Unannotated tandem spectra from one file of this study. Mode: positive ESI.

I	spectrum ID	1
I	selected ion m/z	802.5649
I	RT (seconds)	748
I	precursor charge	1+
mass|Relative %
535.3283|28
581.3401|18
683.4839|25
709.4561|32
709.4603|27
710.4709|22
711.4653|34
711.4695|100
785.5370|28
802.5695|27
//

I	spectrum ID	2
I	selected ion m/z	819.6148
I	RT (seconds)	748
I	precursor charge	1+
mass|Relative %
102.0934|16
752.4534|8
819.6128|25
819.6173|23
819.6218|100
819.6263|38
//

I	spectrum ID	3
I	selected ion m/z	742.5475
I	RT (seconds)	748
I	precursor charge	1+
mass|Relative %
100.1135|17
155.0745|18
243.1795|16
321.2097|16
416.2472|18
623.4271|19
742.5379|59
742.5422|33
742.5465|46
742.5508|100
//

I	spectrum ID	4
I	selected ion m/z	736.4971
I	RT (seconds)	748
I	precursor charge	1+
mass|Relative %
157.0882|56
462.3561|21
524.3615|35
734.4516|41
734.5030|39
734.5587|44
734.7728|22
736.5044|100
//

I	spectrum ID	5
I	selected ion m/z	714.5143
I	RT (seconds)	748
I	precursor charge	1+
mass|Relative %
131.0729|24
187.0766|25
233.1519|27
521.3478|79
595.4152|39
595.4229|30
623.4114|50
623.4153|97
623.4232|100
625.4252|32
//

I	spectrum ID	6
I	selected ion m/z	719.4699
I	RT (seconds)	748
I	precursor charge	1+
mass|Relative %
97.1007|6
125.0963|5
137.1353|6
158.1218|4
335.1823|4
717.4802|7
719.4668|29
719.4710|60
719.4753|100
719.4795|31
//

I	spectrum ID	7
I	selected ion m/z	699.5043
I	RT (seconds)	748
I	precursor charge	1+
mass|Relative %
125.1352|49
197.1579|30
319.2048|39
448.2752|30
521.2612|39
569.3624|31
595.4152|31
623.4271|32
699.5030|100
699.5072|52
//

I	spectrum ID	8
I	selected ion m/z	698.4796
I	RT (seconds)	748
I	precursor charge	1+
mass|Relative %
181.1076|30
448.2786|56
521.3442|44
521.3478|66
521.3514|71
595.4191|47
595.4229|47
595.4268|38
623.4153|100
623.4232|53
//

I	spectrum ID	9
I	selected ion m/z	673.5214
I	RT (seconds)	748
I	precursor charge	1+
mass|Relative %
113.0953|9
287.2888|7
606.4244|9
656.5132|8
671.5104|19
673.5143|14
673.5184|32
673.5225|54
673.5267|100
673.5308|14
//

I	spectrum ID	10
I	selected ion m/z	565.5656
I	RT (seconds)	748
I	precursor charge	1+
mass|Relative %
97.1022|10
281.2992|9
299.3071|13
327.3363|9
327.3391|11
327.3420|14
565.5604|14
565.5641|41
565.5679|51
565.5716|100
//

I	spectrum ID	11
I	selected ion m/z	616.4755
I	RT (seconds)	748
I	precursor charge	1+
mass|Relative %
97.1022|50
227.1276|59
343.2149|91
483.3680|78
483.3714|100
484.3656|65
509.3839|69
525.3824|59
581.4468|57
582.4494|45
//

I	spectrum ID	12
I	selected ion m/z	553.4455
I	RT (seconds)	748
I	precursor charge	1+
mass|Relative %
96.0927|39
213.2267|33
403.2826|49
520.3344|26
521.3334|26
535.3575|26
553.4385|29
553.4423|100
553.4459|59
553.4496|26
//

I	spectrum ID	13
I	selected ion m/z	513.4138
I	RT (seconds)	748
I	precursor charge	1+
mass|Relative %
101.0613|11
109.1045|12
135.0852|16
235.0644|9
383.2839|16
428.2878|12
455.3154|10
513.4114|100
513.4149|85
513.4185|29
//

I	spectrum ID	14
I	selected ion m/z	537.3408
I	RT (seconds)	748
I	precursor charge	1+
mass|Relative %
107.9702|19
457.3544|9
471.2192|10
535.3575|8
535.3612|11
537.3338|41
537.3375|36
537.3411|100
537.3448|72
537.3484|38
//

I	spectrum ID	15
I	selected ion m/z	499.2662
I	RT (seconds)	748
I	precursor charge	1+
mass|Relative %
102.0934|13
102.1301|15
142.9416|27
143.0871|2
265.1659|6
284.1823|6
481.3688|10
499.2734|100
//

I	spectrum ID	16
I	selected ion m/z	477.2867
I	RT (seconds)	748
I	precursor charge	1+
mass|Relative %
148.1171|8
380.3259|10
396.7907|3
397.2725|8
397.3323|100
398.3315|23
398.3409|23
398.3504|14
399.3287|6
477.2898|16
//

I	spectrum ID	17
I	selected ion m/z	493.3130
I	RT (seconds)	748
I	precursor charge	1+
mass|Relative %
113.0617|6
116.0299|11
475.1724|10
475.2792|9
491.3008|11
491.3603|12
493.3169|100
//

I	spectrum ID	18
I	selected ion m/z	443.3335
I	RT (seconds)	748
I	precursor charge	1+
mass|Relative %
143.0115|14
161.1005|9
221.1422|10
315.1802|8
399.2561|8
399.2656|13
406.3413|9
427.3105|14
427.3138|15
443.3371|100
//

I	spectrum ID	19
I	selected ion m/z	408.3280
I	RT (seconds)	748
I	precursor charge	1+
mass|Relative %
110.1071|8
111.1193|16
118.0678|9
133.0925|8
267.1794|8
367.1926|14
369.1786|8
408.3250|37
408.3282|100
408.3314|49
//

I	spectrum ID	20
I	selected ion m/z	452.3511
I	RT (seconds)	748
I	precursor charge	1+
mass|Relative %
100.0772|26
117.0706|30
119.0900|33
123.0824|22
198.1888|60
198.1910|31
230.2150|42
452.3495|25
452.3529|100
452.3563|59
//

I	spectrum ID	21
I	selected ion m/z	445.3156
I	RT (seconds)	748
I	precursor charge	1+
mass|Relative %
112.0491|7
115.0752|13
445.3124|29
445.3157|100
445.3191|96
//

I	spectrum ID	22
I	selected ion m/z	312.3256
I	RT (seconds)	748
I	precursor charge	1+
mass|Relative %
101.0343|8
312.3251|18
312.3279|100
//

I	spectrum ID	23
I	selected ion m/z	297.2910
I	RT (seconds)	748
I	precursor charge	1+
mass|Relative %
171.1510|59
186.2260|100
254.2918|40
280.2797|38
297.2928|40
//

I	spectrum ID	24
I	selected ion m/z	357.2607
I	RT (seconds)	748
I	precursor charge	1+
mass|Relative %
95.0884|12
128.0725|11
179.1479|11
299.2004|2
321.7026|2
357.2588|75
357.2647|100
//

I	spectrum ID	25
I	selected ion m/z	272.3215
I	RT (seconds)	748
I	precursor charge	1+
mass|Relative %
100.1120|22
100.1135|9
102.1301|15
185.2117|16
186.2238|32
187.2171|10
187.2215|10
187.2258|10
272.3209|27
272.3235|100
//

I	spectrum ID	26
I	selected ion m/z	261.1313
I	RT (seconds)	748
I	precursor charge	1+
mass|Relative %
260.9140|2
261.1285|16
261.1310|82
261.1336|100
261.1387|19
//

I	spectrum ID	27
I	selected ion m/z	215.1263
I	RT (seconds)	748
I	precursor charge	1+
mass|Relative %
215.0953|34
215.1254|61
215.1277|100
215.1301|21
//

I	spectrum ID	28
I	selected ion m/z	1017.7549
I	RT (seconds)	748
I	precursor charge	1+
mass|Relative %
123.1175|36
130.1591|27
133.0870|20
133.0888|37
183.1742|21
227.2014|40
227.2038|52
227.2062|100
228.2029|18
228.2077|22
//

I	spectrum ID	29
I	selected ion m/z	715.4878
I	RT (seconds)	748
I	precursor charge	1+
mass|Relative %
99.0821|47
117.0911|47
117.0928|40
231.1991|40
713.1227|33
713.1354|100
713.1396|42
713.4646|35
713.4731|83
713.8066|46
//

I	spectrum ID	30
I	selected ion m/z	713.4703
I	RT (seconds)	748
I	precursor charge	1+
mass|Relative %
113.0600|58
113.0617|100
115.0786|58
117.0911|44
499.2699|40
673.0264|36
711.1576|44
711.4821|97
711.8194|38
713.4731|51
//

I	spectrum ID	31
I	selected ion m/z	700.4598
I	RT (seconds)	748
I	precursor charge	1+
mass|Relative %
101.0613|55
113.1340|61
115.1142|93
117.0945|57
133.0870|58
133.0888|100
698.1161|57
698.1245|98
698.4586|96
698.8010|66
//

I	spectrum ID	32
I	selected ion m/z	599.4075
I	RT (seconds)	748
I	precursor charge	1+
mass|Relative %
115.1125|100
115.1142|92
117.0928|68
173.1560|87
173.1581|39
214.1600|64
243.1795|41
272.7018|33
298.7441|49
301.2211|55
//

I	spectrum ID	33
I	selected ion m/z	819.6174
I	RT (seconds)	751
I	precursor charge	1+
mass|Relative %
115.0786|30
121.0763|19
718.4668|18
720.4633|18
733.5182|14
817.5466|12
819.6083|19
819.6173|100
819.6218|29
819.6263|22
//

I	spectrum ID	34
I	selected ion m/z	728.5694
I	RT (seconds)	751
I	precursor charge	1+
mass|Relative %
95.0838|38
353.3181|31
530.4874|26
563.3152|24
637.4371|25
639.4496|31
710.5467|100
710.5593|52
710.5635|99
711.5623|24
//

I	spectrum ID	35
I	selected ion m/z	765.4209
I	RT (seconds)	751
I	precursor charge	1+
mass|Relative %
101.0979|51
117.0911|69
328.8992|40
332.9035|40
403.2699|43
762.6965|56
765.4134|69
765.4178|41
765.4221|50
765.4265|100
//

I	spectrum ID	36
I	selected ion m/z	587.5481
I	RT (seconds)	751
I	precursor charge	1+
mass|Relative %
128.1459|12
130.1591|12
587.5519|100
//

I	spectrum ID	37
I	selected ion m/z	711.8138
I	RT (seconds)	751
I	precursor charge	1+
mass|Relative %
101.0979|35
115.0786|41
117.0911|100
158.1278|36
218.1794|32
233.1736|35
315.7331|35
417.3053|41
457.8073|45
711.8194|58
//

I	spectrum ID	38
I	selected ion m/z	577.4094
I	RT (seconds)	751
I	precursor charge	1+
mass|Relative %
151.1481|15
269.2161|12
351.2211|11
383.3180|9
405.2939|13
489.3622|9
577.4033|24
577.4071|25
577.4109|100
577.4147|39
//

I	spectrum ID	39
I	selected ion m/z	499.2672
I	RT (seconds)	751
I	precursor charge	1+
mass|Relative %
102.1285|17
102.1333|13
133.0888|9
297.2656|11
413.2735|8
483.3819|8
499.2628|18
499.2664|45
499.2699|100
499.2734|24
//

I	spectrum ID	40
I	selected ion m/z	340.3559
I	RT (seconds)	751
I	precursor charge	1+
mass|Relative %
95.0884|16
279.2647|21
296.2964|4
340.3577|50
340.3606|100
//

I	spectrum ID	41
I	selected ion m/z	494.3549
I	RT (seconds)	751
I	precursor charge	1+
mass|Relative %
374.2209|4
399.9416|10
494.3528|100
494.3564|54
494.3599|40
//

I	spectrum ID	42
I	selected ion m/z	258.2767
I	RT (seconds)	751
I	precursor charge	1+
mass|Relative %
257.2715|24
258.2788|49
258.2839|100
//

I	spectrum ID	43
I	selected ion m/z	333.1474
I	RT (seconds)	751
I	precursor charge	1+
mass|Relative %
217.2142|19
235.1444|100
//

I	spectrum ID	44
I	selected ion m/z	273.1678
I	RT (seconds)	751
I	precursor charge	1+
mass|Relative %
257.1879|1
273.1638|22
273.1665|34
273.1691|77
273.1717|100
//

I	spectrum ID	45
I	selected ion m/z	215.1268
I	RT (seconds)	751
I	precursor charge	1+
mass|Relative %
214.0929|24
215.1254|100
215.1277|53
215.1301|20
215.1324|14
215.1393|19
//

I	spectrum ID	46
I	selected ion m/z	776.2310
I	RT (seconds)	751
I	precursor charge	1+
mass|Relative %
223.0639|72
281.0501|61
371.0970|100
371.1001|60
371.1062|61
371.1092|57
429.0960|56
445.1223|74
446.1198|89
776.2238|56
//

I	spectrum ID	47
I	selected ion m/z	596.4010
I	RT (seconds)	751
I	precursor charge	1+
mass|Relative %
101.0994|45
117.0911|43
214.1553|34
215.1671|25
243.1795|29
550.3498|27
591.7269|25
596.3989|29
596.4028|66
596.4066|100
//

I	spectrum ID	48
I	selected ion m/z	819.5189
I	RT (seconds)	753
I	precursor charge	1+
mass|Relative %
117.0928|3
494.2755|1
527.4418|2
614.5692|2
763.4560|1
817.1129|1
817.5917|1
817.6505|2
819.5223|38
819.5269|100
//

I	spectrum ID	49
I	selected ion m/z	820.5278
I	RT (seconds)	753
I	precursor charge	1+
mass|Relative %
287.1871|26
384.3397|24
818.6088|10
818.9931|5
820.5269|100
//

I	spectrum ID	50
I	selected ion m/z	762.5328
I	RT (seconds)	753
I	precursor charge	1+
mass|Relative %
163.0782|33
367.1835|29
423.2435|68
423.2500|34
497.3121|29
615.3726|100
615.3765|60
615.3804|37
689.4460|48
689.4501|40
//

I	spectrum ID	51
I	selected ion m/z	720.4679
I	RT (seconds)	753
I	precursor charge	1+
mass|Relative %
95.0869|71
101.0581|54
249.0324|8
533.4214|24
650.5142|31
705.5176|59
718.5303|31
720.4675|35
720.4717|100
//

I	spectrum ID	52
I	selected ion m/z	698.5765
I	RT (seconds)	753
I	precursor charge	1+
mass|Relative %
97.1038|7
103.0761|31
103.0793|9
373.1181|7
487.3507|7
624.4218|7
698.5713|18
698.5755|29
698.5797|100
698.5839|34
//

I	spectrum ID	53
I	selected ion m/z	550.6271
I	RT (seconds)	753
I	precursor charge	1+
mass|Relative %
550.4796|3
550.6241|33
550.6279|100
550.6316|73
550.6353|42
550.6390|29
550.8170|3
//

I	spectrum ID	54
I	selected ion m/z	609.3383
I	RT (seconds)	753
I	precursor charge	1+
mass|Relative %
608.4965|3
608.8434|6
609.0111|3
609.3427|100
609.3817|10
//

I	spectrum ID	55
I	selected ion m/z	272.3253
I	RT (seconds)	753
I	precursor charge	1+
mass|Relative %
100.1151|10
102.1285|6
103.1307|7
185.2074|8
187.2280|17
272.3235|100
//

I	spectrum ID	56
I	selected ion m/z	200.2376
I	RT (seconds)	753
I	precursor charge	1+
mass|Relative %
116.1423|1
116.1440|7
116.1457|6
117.1493|1
200.2386|60
200.2408|100
//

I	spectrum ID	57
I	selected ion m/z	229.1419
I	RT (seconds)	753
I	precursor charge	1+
mass|Relative %
95.0607|16
97.0322|6
184.1165|7
229.1397|40
229.1421|43
229.1445|100
//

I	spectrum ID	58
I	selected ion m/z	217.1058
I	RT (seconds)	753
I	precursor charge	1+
mass|Relative %
135.9277|40
217.1047|98
217.1070|100
217.1094|47
//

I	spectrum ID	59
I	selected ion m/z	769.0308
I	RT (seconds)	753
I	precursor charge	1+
mass|Relative %
117.0945|69
566.1693|92
754.1970|82
755.1738|78
755.8166|100
757.2075|69
765.1730|75
765.8244|75
765.8550|77
769.0333|80
//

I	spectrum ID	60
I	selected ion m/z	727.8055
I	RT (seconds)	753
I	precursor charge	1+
mass|Relative %
103.0761|55
115.1159|47
133.0888|39
173.1581|42
725.8219|66
725.8261|57
726.0178|43
726.1625|100
727.8072|64
727.8157|42
//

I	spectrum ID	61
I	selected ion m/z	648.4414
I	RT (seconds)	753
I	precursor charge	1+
mass|Relative %
103.0777|43
115.1108|53
115.1142|42
115.1159|41
117.0928|73
185.1342|47
243.1795|100
272.7018|40
301.2129|44
461.3102|53
//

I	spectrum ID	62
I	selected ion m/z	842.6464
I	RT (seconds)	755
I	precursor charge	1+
mass|Relative %
227.2038|100
228.2053|3
228.2077|10
840.6383|6
840.6429|17
840.6475|7
842.6509|3
//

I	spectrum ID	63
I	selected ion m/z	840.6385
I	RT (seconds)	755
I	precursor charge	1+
mass|Relative %
227.2014|23
227.2038|100
228.2053|6
228.2077|5
228.2101|3
840.6383|5
840.6429|20
840.6475|9
//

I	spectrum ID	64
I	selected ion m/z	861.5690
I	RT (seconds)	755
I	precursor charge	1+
mass|Relative %
118.1228|25
118.1245|25
229.1468|24
315.1802|40
413.1867|23
477.2484|24
613.3671|22
861.5636|41
861.5682|74
861.5729|100
//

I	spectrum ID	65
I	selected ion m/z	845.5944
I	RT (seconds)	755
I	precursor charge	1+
mass|Relative %
151.0704|1
228.2053|1
843.6512|1
845.5985|100
//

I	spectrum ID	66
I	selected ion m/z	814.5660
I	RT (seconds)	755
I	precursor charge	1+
mass|Relative %
297.1076|17
441.2268|11
621.3928|11
622.3938|12
695.4839|25
723.4694|100
723.4780|51
724.4601|13
724.4729|23
814.5626|18
//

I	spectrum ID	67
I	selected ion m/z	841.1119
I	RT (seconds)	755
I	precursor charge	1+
mass|Relative %
99.0821|36
100.0867|32
100.0882|37
101.0994|45
117.0911|100
198.0887|34
507.0007|36
768.5075|30
790.8253|32
841.1194|53
//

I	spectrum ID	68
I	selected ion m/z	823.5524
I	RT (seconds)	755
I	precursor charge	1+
mass|Relative %
368.2410|58
821.0657|48
821.5775|95
821.5820|59
821.5910|100
823.5444|51
823.5490|60
823.5535|100
823.5580|70
823.5626|89
//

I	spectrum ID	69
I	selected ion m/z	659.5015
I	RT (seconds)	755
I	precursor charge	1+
mass|Relative %
465.2932|35
657.4893|17
657.5096|50
659.5048|100
659.5088|63
//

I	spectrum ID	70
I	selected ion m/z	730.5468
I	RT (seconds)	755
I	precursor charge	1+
mass|Relative %
103.0745|50
349.2810|50
451.0431|62
501.3271|47
726.4904|100
726.4990|46
727.4747|68
727.8072|56
727.8199|43
730.5510|54
//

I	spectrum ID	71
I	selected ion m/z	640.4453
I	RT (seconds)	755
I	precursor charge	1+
mass|Relative %
117.0911|17
185.1364|13
273.2030|12
638.4709|19
638.4789|24
640.4370|19
640.4410|19
640.4449|52
640.4490|100
640.4529|40
//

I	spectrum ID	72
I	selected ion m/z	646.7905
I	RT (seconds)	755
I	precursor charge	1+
mass|Relative %
115.1125|85
115.1142|43
173.1539|49
173.1560|100
233.1784|40
243.1795|47
549.6642|34
646.7873|53
646.7913|57
646.7953|41
//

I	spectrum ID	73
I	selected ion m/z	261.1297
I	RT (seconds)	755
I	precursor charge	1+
mass|Relative %
261.1183|18
261.1310|35
261.1336|100
261.1361|31
261.1387|21
//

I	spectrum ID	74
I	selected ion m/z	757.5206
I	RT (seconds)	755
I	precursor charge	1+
mass|Relative %
103.0761|39
117.0945|35
244.1662|31
302.2093|35
755.5038|49
755.5386|100
755.8470|49
757.5119|47
757.5206|36
757.5249|31
//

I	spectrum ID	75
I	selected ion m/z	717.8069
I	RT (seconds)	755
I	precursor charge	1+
mass|Relative %
105.0720|100
115.1159|56
133.0870|54
270.2127|83
345.8871|59
385.7474|48
387.0148|71
567.7534|50
635.3960|65
715.0822|56
//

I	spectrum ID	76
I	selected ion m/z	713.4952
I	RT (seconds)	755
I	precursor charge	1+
mass|Relative %
97.1007|30
115.1142|49
365.7194|32
481.9862|38
710.7278|31
711.4863|44
711.5074|39
711.5159|35
711.8152|59
713.4942|100
//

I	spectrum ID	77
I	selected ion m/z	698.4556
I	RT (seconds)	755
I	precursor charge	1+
mass|Relative %
157.1239|43
347.7264|47
696.4678|36
696.4845|46
696.8140|46
698.4460|45
698.4502|40
698.4543|40
698.4586|100
698.4627|45
//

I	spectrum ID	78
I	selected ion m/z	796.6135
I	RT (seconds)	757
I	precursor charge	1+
mass|Relative %
227.2014|30
227.2038|61
228.2053|5
228.2077|7
796.6130|20
796.6174|100
//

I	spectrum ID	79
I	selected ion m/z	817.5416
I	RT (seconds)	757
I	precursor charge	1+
mass|Relative %
97.1022|13
724.4772|12
726.4777|10
761.5622|11
815.5732|11
817.5330|15
817.5375|36
817.5421|90
817.5466|100
817.5511|40
//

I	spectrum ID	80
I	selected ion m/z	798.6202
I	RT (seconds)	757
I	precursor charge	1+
mass|Relative %
133.0852|4
183.1763|3
199.1711|2
227.2014|62
228.2077|9
229.2090|3
255.2377|2
796.6174|100
798.6169|10
798.6258|8
//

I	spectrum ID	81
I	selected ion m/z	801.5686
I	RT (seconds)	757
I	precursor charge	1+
mass|Relative %
801.5446|1
801.5715|100
801.5759|30
801.6028|1
//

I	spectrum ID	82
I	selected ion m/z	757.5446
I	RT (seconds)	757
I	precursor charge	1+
mass|Relative %
757.5424|18
757.5467|100
757.5510|81
757.5815|1
//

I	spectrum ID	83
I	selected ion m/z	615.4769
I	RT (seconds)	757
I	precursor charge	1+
mass|Relative %
179.1098|8
217.1070|12
296.1958|10
411.3482|12
527.2930|10
574.4869|11
613.5315|10
615.4706|19
615.4785|42
615.4824|100
//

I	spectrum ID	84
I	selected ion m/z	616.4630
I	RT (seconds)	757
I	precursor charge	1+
mass|Relative %
99.1199|38
133.0888|44
177.1189|43
177.1210|40
217.1070|45
581.4354|20
601.4536|33
614.4987|41
616.4628|100
616.4668|65
//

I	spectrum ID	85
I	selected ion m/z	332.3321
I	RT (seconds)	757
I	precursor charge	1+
mass|Relative %
117.0723|16
119.0883|12
120.0923|22
240.2729|7
241.2758|15
332.3300|24
332.3329|100
332.3357|76
//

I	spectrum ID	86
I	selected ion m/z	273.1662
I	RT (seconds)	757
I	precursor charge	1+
mass|Relative %
121.0641|11
273.1665|31
273.1691|100
//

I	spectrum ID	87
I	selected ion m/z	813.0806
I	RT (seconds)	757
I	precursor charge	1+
mass|Relative %
99.0821|47
101.0963|22
115.0786|29
117.0928|97
118.0970|24
175.1371|34
261.2051|18
811.1070|28
813.0704|28
813.0840|100
//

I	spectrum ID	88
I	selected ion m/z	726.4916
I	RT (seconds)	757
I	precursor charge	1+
mass|Relative %
115.1142|30
133.0870|34
724.5027|66
724.5070|100
724.5112|29
724.8303|32
724.8387|26
724.8515|32
726.4904|33
726.4990|26
//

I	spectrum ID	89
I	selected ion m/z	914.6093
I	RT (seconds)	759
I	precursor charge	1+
mass|Relative %
97.1007|42
103.0761|100
113.1340|38
116.1065|34
145.1245|26
183.2170|28
199.1421|31
709.4603|40
714.5287|21
823.5263|26
//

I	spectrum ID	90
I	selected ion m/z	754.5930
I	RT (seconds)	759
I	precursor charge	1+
mass|Relative %
95.0869|5
109.1012|3
199.1711|7
200.1782|2
227.2038|100
228.2077|15
229.2114|3
752.5921|100
754.6006|18
//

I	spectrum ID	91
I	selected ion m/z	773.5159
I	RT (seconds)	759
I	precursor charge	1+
mass|Relative %
128.1512|20
713.5237|12
773.5097|66
773.5185|65
773.5273|100
//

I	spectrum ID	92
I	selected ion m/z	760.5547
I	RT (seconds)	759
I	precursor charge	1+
mass|Relative %
580.7345|12
597.3602|4
613.3945|3
758.5518|100
758.6170|3
//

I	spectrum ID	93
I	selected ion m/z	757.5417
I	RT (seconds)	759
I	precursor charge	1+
mass|Relative %
755.5994|1
757.5467|100
//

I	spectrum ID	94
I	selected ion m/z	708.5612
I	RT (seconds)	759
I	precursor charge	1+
mass|Relative %
227.2038|78
228.2077|6
708.5640|100
//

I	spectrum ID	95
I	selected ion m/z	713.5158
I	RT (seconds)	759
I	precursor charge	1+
mass|Relative %
227.2038|1
227.2062|1
228.2077|1
713.5195|100
//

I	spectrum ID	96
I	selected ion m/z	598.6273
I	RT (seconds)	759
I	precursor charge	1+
mass|Relative %
228.2053|26
506.5667|14
507.5666|6
598.6277|100
598.6354|49
//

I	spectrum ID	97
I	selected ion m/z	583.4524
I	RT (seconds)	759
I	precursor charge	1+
mass|Relative %
98.9202|16
133.0870|19
371.2310|13
564.5499|17
581.5269|21
583.4453|19
583.4490|64
583.4529|96
583.4567|100
583.4605|49
//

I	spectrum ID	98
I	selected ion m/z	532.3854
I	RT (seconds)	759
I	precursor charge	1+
mass|Relative %
121.0797|26
133.0870|24
133.0907|27
275.2101|22
497.2522|20
515.3575|51
516.3696|32
532.3781|47
532.3854|100
532.3927|29
//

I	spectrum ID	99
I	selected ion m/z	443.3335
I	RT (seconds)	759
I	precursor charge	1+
mass|Relative %
121.0676|17
283.1841|16
299.1595|12
299.1676|9
315.1830|17
397.3008|10
399.2530|24
427.3073|12
443.3338|76
443.3371|100
//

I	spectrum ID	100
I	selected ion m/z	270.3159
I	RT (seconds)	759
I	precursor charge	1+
mass|Relative %
102.1285|1
186.2238|4
186.2260|2
187.2280|1
270.3166|61
270.3192|100
//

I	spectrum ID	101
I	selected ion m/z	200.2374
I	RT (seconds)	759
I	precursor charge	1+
mass|Relative %
116.1440|5
116.1457|9
116.1474|4
128.1459|1
200.2386|100
200.2408|90
//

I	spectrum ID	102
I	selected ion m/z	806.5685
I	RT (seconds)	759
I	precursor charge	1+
mass|Relative %
97.1038|43
103.0761|82
117.0928|50
133.1107|34
628.3928|46
790.8519|48
794.5448|43
804.6077|52
805.0426|32
806.5678|100
//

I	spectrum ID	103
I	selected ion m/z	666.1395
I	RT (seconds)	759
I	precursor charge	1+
mass|Relative %
115.1108|60
115.1142|78
117.0928|45
133.0870|69
173.1560|51
177.1126|66
214.1623|50
663.9641|71
664.1026|60
666.1444|100
//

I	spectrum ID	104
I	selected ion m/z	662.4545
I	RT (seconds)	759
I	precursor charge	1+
mass|Relative %
115.1142|12
117.0928|22
133.0888|15
528.5420|13
660.4832|26
660.4872|18
660.4913|15
662.4543|23
662.4584|100
662.4625|18
//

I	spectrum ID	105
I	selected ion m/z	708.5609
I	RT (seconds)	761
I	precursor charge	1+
mass|Relative %
95.0869|2
109.1029|2
123.1193|2
133.0888|2
199.1711|7
227.2038|57
228.2077|4
708.5640|100
//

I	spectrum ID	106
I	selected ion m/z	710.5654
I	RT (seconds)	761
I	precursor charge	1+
mass|Relative %
95.0899|5
171.1427|5
200.1759|4
227.2038|86
228.2077|14
228.2125|5
283.2719|4
692.5282|4
708.5640|100
710.5677|22
//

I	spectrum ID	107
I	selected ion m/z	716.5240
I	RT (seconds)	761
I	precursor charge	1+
mass|Relative %
109.1029|9
211.1366|12
525.3932|8
714.5245|100
716.5323|9
//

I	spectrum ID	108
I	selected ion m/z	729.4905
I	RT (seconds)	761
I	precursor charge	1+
mass|Relative %
467.4022|13
623.5297|12
639.4496|11
670.4993|6
729.4921|100
//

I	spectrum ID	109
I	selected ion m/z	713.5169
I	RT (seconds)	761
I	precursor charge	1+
mass|Relative %
713.4899|1
713.5153|29
713.5195|100
713.5237|42
713.5491|1
713.5533|3
//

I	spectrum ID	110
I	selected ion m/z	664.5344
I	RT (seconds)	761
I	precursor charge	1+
mass|Relative %
95.0869|2
109.1012|1
109.1045|1
227.2038|52
228.2053|5
664.5384|100
//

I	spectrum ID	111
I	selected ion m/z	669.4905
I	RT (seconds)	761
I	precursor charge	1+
mass|Relative %
669.4890|36
669.4931|100
669.4971|41
669.5217|2
669.5258|2
669.5298|2
//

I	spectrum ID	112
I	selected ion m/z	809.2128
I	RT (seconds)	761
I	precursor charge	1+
mass|Relative %
99.0805|21
99.0821|29
108.0884|100
115.0769|23
117.0928|42
158.1278|26
804.5853|14
807.2366|23
807.5645|19
809.2179|52
//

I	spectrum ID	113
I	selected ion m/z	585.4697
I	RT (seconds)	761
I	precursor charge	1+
mass|Relative %
157.0526|13
241.1482|11
374.2881|9
381.3065|7
567.4485|12
571.9709|15
583.4490|9
583.4605|21
585.4739|100
//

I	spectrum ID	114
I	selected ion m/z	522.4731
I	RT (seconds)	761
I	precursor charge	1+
mass|Relative %
99.1167|28
99.1183|38
103.0761|100
103.0793|27
147.1053|35
181.1948|34
254.1709|47
522.4706|28
522.4742|82
522.4778|55
//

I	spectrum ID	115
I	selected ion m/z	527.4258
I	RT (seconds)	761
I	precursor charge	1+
mass|Relative %
130.1609|48
135.0834|17
216.1279|24
527.4272|100
527.4308|32
//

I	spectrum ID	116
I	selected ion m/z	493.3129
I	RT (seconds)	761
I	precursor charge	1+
mass|Relative %
142.0606|19
357.2050|13
491.3498|11
493.3169|100
//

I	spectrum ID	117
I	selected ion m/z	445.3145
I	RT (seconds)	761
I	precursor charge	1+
mass|Relative %
445.2124|3
445.3024|14
445.3124|100
445.3157|29
445.3191|59
445.3224|77
445.3357|15
//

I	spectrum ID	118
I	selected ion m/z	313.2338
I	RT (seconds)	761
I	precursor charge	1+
mass|Relative %
312.2218|5
312.2776|6
313.2054|4
313.2334|16
313.2362|26
313.2390|100
313.2418|20
//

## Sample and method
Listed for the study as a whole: Penicillium atramentosum, Vibrio cholerae O1 biovar El Tor
Instrument: timsTOF fleX
Preparation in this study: LC-TIMS-MS/MS and MALDI-TIMS-qTOF imaging on a timsTOF fleX; samples at 1 mg/mL in methanol.
Method: timsTOF fleX
Data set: TIMSCONVERT Raw Data LC-TIMS-MS/MS MALDI-TIMS-qTOF-DD MAALDI-TIMS-qTOF-IMS
Accession: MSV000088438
